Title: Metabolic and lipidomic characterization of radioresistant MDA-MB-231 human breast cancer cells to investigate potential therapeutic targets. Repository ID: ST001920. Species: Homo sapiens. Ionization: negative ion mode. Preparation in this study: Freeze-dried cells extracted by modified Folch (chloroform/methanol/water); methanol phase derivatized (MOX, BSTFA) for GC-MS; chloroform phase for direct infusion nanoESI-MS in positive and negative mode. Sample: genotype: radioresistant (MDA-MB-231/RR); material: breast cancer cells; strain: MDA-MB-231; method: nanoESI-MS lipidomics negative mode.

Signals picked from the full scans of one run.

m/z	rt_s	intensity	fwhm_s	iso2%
589.0	81	3.8e3	15	-
1063.9	81	3.8e3	7	-
510.7	81	2.9e3	3	-
1037.5	81	2.9e3	4	-
759.1	81	5.5e3	10	-
580.1	81	5.1e3	9	-
810.4	81	4.9e3	8	-
539.4	81	4.0e3	2	-
580.9	81	3.7e3	7	-
818.4	81	6.9e3	7	-
886.5	81	6.4e3	3	-
607.7	81	5.7e3	3	-
577.2	81	3.7e3	9	-
844.7	81	3.3e3	2	-
577.0	81	3.1e3	4	-
1046.5	81	2.9e3	2	-
569.3	81	2.9e3	3	-
582.7	82	6.0e3	4	-
757.9	82	5.2e3	16	-
764.5	82	3.5e3	4	-
716.5	82	3.5e3	7	-
774.7	82	3.4e3	3	-
1040.0	82	3.3e3	5	-
1069.8	82	3.2e3	5	-
561.9	82	6.8e3	2	-
632.1	82	5.5e3	10	-
579.2	82	4.0e3	16	-
568.0	82	7.0e3	3	-
666.1	82	7.0e3	6	-
587.2	82	6.6e3	2	-
552.0	82	4.7e3	8	-
806.9	82	4.6e3	1	-
509.0	82	4.5e3	9	-
626.1	82	4.1e3	9	-
1064.3	82	4.0e3	2	-
783.3	82	3.3e3	5	-
838.5	82	3.2e3	5	-
644.0	82	2.9e3	4	-
561.1	82	5.6e3	2	-
833.4	82	4.4e3	11	-
746.6	82	3.2e3	5	-
1055.1	82	3.2e3	5	-
648.2	82	3.0e3	6	-
637.2	82	2.9e3	3	-
595.2	82	6.4e3	11	-
558.3	82	3.6e3	3	-
1061.8	82	3.5e3	2	-
641.7	82	3.2e3	7	-
778.5	82	3.2e3	5	-
577.9	82	6.2e3	4	-
750.5	82	5.6e3	3	-
606.4	82	4.6e3	8	-
836.8	82	4.2e3	1	-
630.1	82	4.0e3	3	-
553.2	82	3.7e3	3	-
1026.5	82	3.1e3	1	-
887.6	82	5.6e3	3	-
592.1	82	5.1e3	5	-
559.2	82	5.0e3	2	-
783.7	82	4.8e3	1	-
819.6	82	3.7e3	1	-
598.9	82	3.3e3	6	-
833.8	82	3.2e3	2	-
628.1	82	3.0e3	7	-
597.3	82	6.1e3	7	-
1063.1	82	3.9e3	6	-
1030.5	82	3.8e3	8	-
749.5	82	3.3e3	4	-
580.3	83	4.9e3	3	-
590.1	83	4.8e3	13	-
538.0	83	4.7e3	17	-
757.4	83	3.2e3	2	-
534.4	83	3.2e3	1	-
1087.4	83	3.0e3	6	-
579.6	83	3.0e3	6	-
766.5	83	4.3e3	7	-
537.7	83	5.2e3	5	-
588.4	83	4.5e3	2	-
667.2	83	3.9e3	5	-
758.3	83	5.5e3	3	-
539.0	83	5.4e3	8	-
863.5	83	4.6e3	3	-
617.1	83	4.5e3	6	-
816.3	83	3.5e3	5	-
551.1	83	3.5e3	9	-
654.3	83	3.0e3	3	-
866.5	83	3.0e3	3	-
790.4	83	6.2e3	7	-
749.6	83	4.0e3	5	-
614.6	83	3.7e3	1	-
911.5	83	3.3e3	2	-
596.7	83	5.5e3	1	-
557.1	83	5.4e3	6	-
598.1	83	4.2e3	8	-
722.6	83	3.9e3	4	-
599.4	83	3.2e3	1	-
888.7	83	3.1e3	7	-
1012.4	83	3.1e3	8	-
1038.0	83	3.0e3	2	-
1089.3	83	2.9e3	3	-
818.4	83	6.8e3	3	-
609.0	83	6.6e3	14	-
593.6	83	6.5e3	1	-
1067.9	83	5.3e3	4	-
639.9	83	4.5e3	12	-
615.2	83	4.2e3	10	-
1062.7	83	3.7e3	7	-
762.0	83	3.4e3	2	-
830.4	83	3.1e3	4	-
1065.5	83	4.5e3	2	-
631.9	83	4.4e3	5	-
579.2	83	4.2e3	10	-
552.2	83	3.9e3	6	-
776.5	83	3.4e3	6	-
804.3	83	2.9e3	9	-
666.2	84	5.5e3	2	-
589.3	84	4.0e3	6	-
556.5	84	3.6e3	3	-
864.6	84	3.3e3	7	-
1034.4	84	3.0e3	7	-
1043.4	84	3.0e3	7	-
596.0	84	6.3e3	3	-
1067.5	84	4.9e3	6	-
762.5	84	4.7e3	3	-
583.4	84	4.5e3	2	-
557.1	84	4.2e3	2	-
535.3	84	6.5e3	2	-
774.5	84	4.6e3	8	-
581.0	84	3.6e3	9	-
510.7	84	3.1e3	3	-
809.1	84	5.9e3	5	-
614.1	84	4.9e3	9	-
509.4	84	4.1e3	1	-
721.5	84	3.7e3	3	-
820.4	84	3.1e3	10	-
540.0	84	3.1e3	10	-
1053.8	84	3.0e3	1	-
776.8	84	2.9e3	2	-
561.0	84	7.2e3	5	-
608.2	84	7.0e3	7	-
588.3	84	3.5e3	1	-
569.1	84	3.4e3	16	-
883.6	84	3.3e3	5	-
773.7	84	3.2e3	6	-
666.1	84	5.9e3	2	-
595.5	84	5.8e3	2	-
835.7	84	5.0e3	3	-
613.3	84	4.8e3	8	-
658.1	84	3.0e3	3	-
534.7	84	5.4e3	1	-
581.4	84	3.7e3	5	-
889.8	84	3.3e3	1	-
861.6	84	3.2e3	4	-
718.7	85	6.3e3	1	-
588.1	85	4.9e3	7	-
640.4	85	3.8e3	5	-
1065.0	85	3.7e3	5	-
862.6	85	3.7e3	1	-
654.3	85	3.2e3	8	-
746.5	85	3.2e3	3	-
623.4	85	2.9e3	2	-
616.4	85	5.5e3	2	-
615.5	85	5.4e3	5	-
863.6	85	5.2e3	4	-
558.9	85	7.1e3	9	-
612.1	85	6.3e3	10	-
810.0	85	3.9e3	3	-
642.1	85	3.9e3	8	-
859.5	85	3.3e3	1	-
1096.7	85	3.1e3	3	-
1039.5	85	3.1e3	6	-
622.2	85	3.0e3	4	-
587.3	85	6.8e3	1	-
608.5	85	5.7e3	1	-
887.6	85	5.5e3	4	-
806.9	85	5.4e3	1	-
834.4	85	4.1e3	7	-
1064.0	85	3.9e3	3	-
804.6	85	3.1e3	1	-
1056.4	85	3.0e3	1	-
656.2	85	2.9e3	3	-
861.6	85	3.8e3	4	-
1013.4	85	3.3e3	3	-
576.0	85	4.7e3	10	-
1069.6	85	3.6e3	9	-
816.4	85	3.6e3	6	-
722.6	85	3.0e3	5	-
648.2	85	2.9e3	6	-
566.4	85	6.8e3	1	-
790.4	85	5.7e3	5	-
630.9	85	4.7e3	7	-
618.0	85	4.1e3	13	-
804.4	85	3.5e3	9	-
764.5	85	3.3e3	7	-
533.9	85	3.2e3	2	-
606.7	85	6.2e3	8	-
758.4	85	4.4e3	1	-
591.1	85	4.1e3	2	-
1041.7	85	4.0e3	6	-
641.5	85	3.1e3	2	-
721.5	85	3.0e3	2	-
1064.3	86	4.4e3	4	-
598.0	86	3.9e3	10	-
718.3	86	3.7e3	1	-
624.4	86	3.4e3	4	-
633.5	86	3.1e3	2	-
845.4	86	2.9e3	3	-
535.5	86	4.5e3	1	-
511.0	86	4.0e3	5	-
1014.7	86	3.7e3	3	-
640.9	86	3.1e3	8	-
844.3	86	2.9e3	3	-
561.9	86	6.5e3	2	-
666.1	86	6.4e3	4	-
836.4	86	4.3e3	7	-
888.6	86	4.1e3	4	-
599.5	86	3.8e3	4	-
588.3	86	3.7e3	1	-
1054.5	86	3.6e3	7	-
592.1	86	6.1e3	9	-
766.4	86	4.8e3	2	-
597.2	86	4.6e3	9	-
722.5	86	3.6e3	4	-
1089.6	86	3.3e3	12	-
623.9	86	2.9e3	5	-
560.6	86	6.0e3	7	-
810.1	86	5.7e3	17	-
1040.3	86	5.0e3	9	-
630.2	86	4.8e3	16	-
776.4	86	3.9e3	7	-
569.2	86	3.8e3	9	-
810.6	86	3.8e3	9	-
832.9	86	3.3e3	4	-
601.2	86	3.3e3	4	-
637.1	86	3.0e3	7	-
628.3	86	2.9e3	2	-
565.8	86	6.0e3	2	-
534.5	86	5.5e3	3	-
805.4	86	4.5e3	4	-
590.4	86	3.8e3	2	-
844.4	86	3.6e3	6	-
817.9	86	3.6e3	3	-
624.1	86	3.3e3	12	-
1057.8	86	3.2e3	2	-
873.6	86	3.2e3	3	-
1055.4	86	3.2e3	3	-
1059.2	86	3.1e3	4	-
1015.5	86	3.0e3	11	-
599.0	86	3.0e3	3	-
605.1	86	3.4e3	6	-
838.5	86	3.1e3	4	-
1088.1	86	3.1e3	5	-
1114.4	86	3.1e3	2	-
595.9	86	6.6e3	4	-
582.1	86	6.3e3	7	-
886.7	86	5.9e3	3	-
834.3	86	4.7e3	4	-
613.5	86	4.0e3	5	-
1039.1	86	3.3e3	3	-
642.4	86	3.1e3	1	-
614.1	87	5.0e3	6	-
1061.9	87	4.5e3	3	-
831.0	87	3.3e3	7	-
593.5	87	5.6e3	3	-
580.2	87	5.2e3	8	-
1065.9	87	4.8e3	9	-
640.1	87	4.6e3	10	-
540.3	87	3.1e3	4	-
774.6	87	3.0e3	1	-
582.6	87	6.4e3	8	-
750.5	87	4.7e3	6	-
511.0	87	4.0e3	5	-
538.4	87	4.0e3	2	-
540.1	87	3.1e3	9	-
1041.6	87	2.9e3	2	-
1068.3	87	5.0e3	4	-
792.4	87	4.1e3	3	-
596.2	87	7.1e3	8	-
806.8	87	6.1e3	8	-
592.3	87	4.7e3	1	-
552.1	87	3.5e3	2	-
830.2	87	3.3e3	3	-
1043.8	87	2.9e3	2	-
568.5	87	4.5e3	1	-
762.4	87	4.4e3	3	-
833.0	87	3.1e3	1	-
609.2	87	6.1e3	7	-
590.1	87	5.8e3	8	-
550.9	87	3.5e3	11	-
1061.2	87	3.0e3	2	-
1052.8	87	2.9e3	3	-
886.2	87	2.9e3	2	-
1067.1	87	4.9e3	14	-
552.1	87	4.4e3	7	-
766.6	87	3.5e3	7	-
512.2	87	3.0e3	4	-
600.0	88	4.9e3	13	-
596.6	88	4.9e3	1	-
509.0	88	4.2e3	8	-
1071.2	88	4.0e3	4	-
1038.6	88	3.5e3	10	-
817.9	88	3.4e3	1	-
1094.6	88	3.2e3	3	-
716.5	88	3.0e3	4	-
748.3	88	4.0e3	3	-
888.5	88	3.6e3	5	-
751.5	88	3.2e3	6	-
742.6	88	2.9e3	4	-
1063.3	88	4.1e3	10	-
1060.7	88	3.1e3	1	-
806.6	88	6.4e3	4	-
614.1	88	6.2e3	3	-
539.0	88	5.3e3	7	-
576.2	88	4.6e3	4	-
592.4	88	4.5e3	2	-
626.2	88	4.2e3	5	-
1060.5	88	3.9e3	11	-
617.6	88	3.4e3	2	-
811.1	88	3.2e3	3	-
835.5	88	6.4e3	6	-
613.1	88	5.6e3	6	-
784.0	88	5.0e3	13	-
1035.2	88	3.2e3	1	-
837.5	88	3.2e3	3	-
1014.4	88	2.9e3	3	-
759.2	88	5.1e3	5	-
624.2	88	4.0e3	1	-
510.9	88	3.7e3	7	-
1086.9	88	3.6e3	7	-
1060.0	88	3.3e3	6	-
1085.3	88	3.0e3	2	-
578.0	88	6.8e3	9	-
789.5	88	6.6e3	4	-
641.9	88	3.7e3	7	-
745.5	88	3.6e3	5	-
569.5	88	3.0e3	2	-
775.5	88	4.6e3	6	-
831.5	88	4.5e3	4	-
532.9	88	3.0e3	9	-
1059.0	88	3.0e3	2	-
1083.7	88	3.0e3	6	-
748.6	89	6.0e3	7	-
578.6	89	4.8e3	5	-
778.5	89	4.5e3	5	-
1086.4	89	3.7e3	12	-
566.7	89	3.4e3	4	-
552.4	89	3.3e3	2	-
641.0	89	3.3e3	13	-
1028.5	89	3.2e3	5	-
1069.9	89	3.1e3	1	-
404.2	89	2.9e3	6	-
1036.3	89	2.9e3	4	-
536.2	89	6.6e3	5	-
1063.5	89	3.7e3	4	-
1041.3	89	3.4e3	3	-
792.4	89	3.2e3	1	-
951.3	89	3.0e3	1	-
1058.2	89	2.9e3	5	-
886.6	89	6.8e3	6	-
600.1	89	4.8e3	9	-
835.1	89	4.1e3	3	-
549.0	89	3.9e3	9	-
1043.0	89	3.7e3	5	-
774.5	89	3.5e3	7	-
1014.4	89	3.4e3	5	-
819.7	89	3.2e3	2	-
791.1	89	3.0e3	2	-
1070.2	89	3.0e3	7	-
747.6	89	7.0e3	5	-
549.9	89	4.2e3	4	-
746.5	89	2.9e3	4	-
667.2	89	4.0e3	4	-
591.2	89	3.4e3	4	-
818.8	89	3.4e3	2	-
630.3	89	3.4e3	2	-
861.6	89	3.3e3	5	-
722.5	89	3.2e3	4	-
1043.4	89	2.9e3	9	-
536.3	89	6.8e3	5	-
809.8	89	5.5e3	4	-
550.1	89	5.1e3	13	-
832.3	89	4.6e3	6	-
1040.8	89	4.1e3	6	-
783.4	89	3.9e3	7	-
804.9	89	3.6e3	4	-
777.6	89	3.6e3	2	-
883.5	89	3.6e3	5	-
597.6	89	3.3e3	2	-
641.6	89	3.3e3	2	-
846.4	89	3.2e3	7	-
557.8	89	3.2e3	7	-
624.2	89	3.1e3	4	-
628.2	89	2.9e3	5	-
568.2	89	6.7e3	9	-
593.4	89	6.4e3	2	-
1052.8	89	3.0e3	3	-
758.1	89	6.1e3	10	-
613.9	89	5.7e3	5	-
819.4	89	4.1e3	4	-
558.1	89	4.0e3	7	-
